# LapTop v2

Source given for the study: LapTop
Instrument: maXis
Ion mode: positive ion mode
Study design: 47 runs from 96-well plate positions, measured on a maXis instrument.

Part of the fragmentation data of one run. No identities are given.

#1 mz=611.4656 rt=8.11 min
181.1742(17);231.1970(16);283.2629(24);331.1510(16);341.1846(17);358.2976(15);359.1813(18);360.0274(17);537.6771(16);603.9840(15);604.7760(17);608.0177(20);608.2181(26);608.4232(24);608.4578(37);608.7556(76);609.0826(100);609.1509(17);609.3310(15);609.4267(74);609.6879(16);609.7626(23)

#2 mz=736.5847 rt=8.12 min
158.9648(69);166.9290(40);207.0993(52);275.1159(40);279.1281(42);285.1201(45);377.2301(42);406.2281(39);409.2211(40);441.2733(61);459.2502(47);486.3256(42);531.4106(43);574.3021(40);612.4736(42);698.4609(42);733.4517(57);733.5146(72);733.5225(100);733.9882(62);734.4953(86);734.5624(78)

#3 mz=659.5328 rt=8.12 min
199.8802(7);210.8391(7);233.0795(13);317.1762(7);318.1737(8);329.2358(10);333.1773(7);341.2433(9);375.2244(8);379.3148(7);383.2122(9);384.2212(7);401.2315(51);402.2316(11);403.2438(100);404.2479(27);405.2537(11);407.2454(9);408.2466(7);506.7969(7);656.4644(9);657.4818(69)

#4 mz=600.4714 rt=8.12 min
158.9755(25);173.1533(74);185.1333(28);191.1416(28);233.1794(38);301.2133(33);311.2122(26);315.1621(68);317.1707(55);333.2024(41);334.1723(30);343.1880(41);343.2238(61);345.2038(100);345.2464(32);346.2057(46);347.2146(28);362.9410(25);535.4042(31);563.7430(30);597.4398(34);598.4218(82)

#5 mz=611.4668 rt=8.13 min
608.4211(51);608.7536(100);609.0834(57);609.4202(93);609.7607(37)

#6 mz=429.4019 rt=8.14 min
105.0713(71);107.0831(49);109.1035(40);119.0868(37);133.1021(51);142.0780(55);145.1033(35);155.0868(67);157.1042(84);159.1173(39);161.0990(54);171.1170(33);175.1114(100);176.1164(52);177.1241(50);197.1295(40);211.1537(34);215.1489(36);393.3514(40);411.3644(60);412.3653(44);426.3632(79)

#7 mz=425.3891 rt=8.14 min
109.1014(63);117.0693(51);119.0987(49);121.0642(49);121.1014(59);135.1162(47);142.0757(59);143.0896(67);145.1028(57);147.1476(47);173.0972(47);182.1115(78);185.1342(51);191.0949(67);201.1772(62);211.1520(52);247.1623(52);253.1981(77);259.2074(55);332.9231(54);393.3526(80);411.3652(100)

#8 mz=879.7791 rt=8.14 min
141.0961(6);191.1114(6);207.1337(7);217.1164(8);226.9482(7);265.9623(12);307.1300(6);451.3550(100);452.3625(11);469.3659(15);566.3950(8);581.4257(6);597.3927(8);599.4221(7);627.3852(6);808.5823(7);809.6006(7);875.6396(11);876.6324(9);877.3908(22);877.6233(12);877.9098(7)

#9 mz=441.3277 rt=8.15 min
132.1005(92);161.0897(59);189.1700(86);191.0372(90);197.9982(96);203.1151(96);235.1658(65);250.2167(51);255.2082(41);280.8518(49);286.1486(100);302.2186(71);315.1554(75);382.1202(65);416.2085(76);425.4686(55);439.3748(73)

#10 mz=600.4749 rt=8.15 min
115.1150(20);173.1562(40);174.1543(18);185.1329(15);199.0546(15);214.1531(20);226.9521(16);279.1680(16);313.2049(20);317.1713(41);333.1744(15);343.1878(20);343.2229(20);345.2029(100);369.2644(16);429.2867(20);529.3544(17);543.4214(19);597.4167(61);597.4544(35);598.4187(19);598.4402(20)

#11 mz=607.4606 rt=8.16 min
129.0534(17);140.0786(13);211.1302(22);281.1710(25);327.2149(16);349.1953(15);349.2341(37);371.1449(12);383.1637(51);384.1797(12);429.2910(18);441.0938(13);479.8091(13);495.2941(100);496.2931(42);548.5259(13);561.3535(12);563.3663(13);582.1731(13);603.5200(14);604.4363(17);605.4410(51)

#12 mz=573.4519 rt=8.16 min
167.1029(2);315.1598(5);317.1728(100);318.1753(26);319.1829(3);571.4077(4);571.4414(3)
